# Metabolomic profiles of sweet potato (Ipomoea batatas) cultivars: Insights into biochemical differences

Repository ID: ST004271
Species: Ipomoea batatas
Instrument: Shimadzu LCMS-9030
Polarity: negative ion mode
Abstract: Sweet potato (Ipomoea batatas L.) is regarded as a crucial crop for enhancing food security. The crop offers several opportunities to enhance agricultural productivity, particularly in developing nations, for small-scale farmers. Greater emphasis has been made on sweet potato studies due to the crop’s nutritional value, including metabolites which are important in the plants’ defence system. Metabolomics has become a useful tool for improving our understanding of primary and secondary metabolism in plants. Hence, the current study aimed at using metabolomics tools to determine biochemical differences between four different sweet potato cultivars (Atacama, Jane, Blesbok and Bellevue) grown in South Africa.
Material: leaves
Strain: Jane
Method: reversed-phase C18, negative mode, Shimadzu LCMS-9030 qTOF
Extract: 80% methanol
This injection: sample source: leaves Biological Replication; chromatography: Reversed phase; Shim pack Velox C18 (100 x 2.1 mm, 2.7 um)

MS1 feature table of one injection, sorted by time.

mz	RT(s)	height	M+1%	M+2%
329.9272	39	1.6e3	-	-
191.1362	39	9.4e2	-	-
476.1344	39	1.1e3	-	-
435.1268	39	1.1e3	-	-
377.0491	39	1.0e3	-	-
219.0144	39	2.1e3	-	-
365.0797	39	1.7e3	-	-
404.2180	39	1.4e3	-	-
379.1075	39	1.3e3	-	-
226.9963	39	1.3e3	-	-
291.0491	39	9.2e2	-	-
254.0520	39	2.5e3	-	-
347.0193	39	1.5e3	-	-
291.9712	39	1.4e3	-	-
289.0308	39	1.0e3	-	-
391.1058	39	3.5e3	28	-
134.0171	39	2.4e3	-	-
452.9616	39	1.1e3	-	-
245.0427	39	9.7e2	-	-
321.0630	39	9.4e2	-	-
223.0457	40	1.1e3	-	-
130.9980	40	9.6e2	-	-
191.2218	40	1.3e3	-	-
259.0225	40	1.2e3	-	-
254.0154	40	1.2e3	-	-
364.0008	40	9.6e2	-	-
611.1453	40	9.4e2	-	-
644.9884	40	2.0e3	-	-
142.9981	40	1.5e3	-	-
190.9762	40	1.4e3	-	-
191.3984	40	1.1e3	-	-
275.0215	40	2.8e3	-	-
400.9536	40	2.2e3	-	-
682.9487	40	1.8e3	-	-
332.0676	40	1.1e3	-	-
584.9945	40	1.1e3	-	-
726.8981	41	2.2e3	-	-
145.0138	41	2.1e3	-	-
205.0350	41	2.1e3	-	-
764.8561	41	1.3e3	-	-
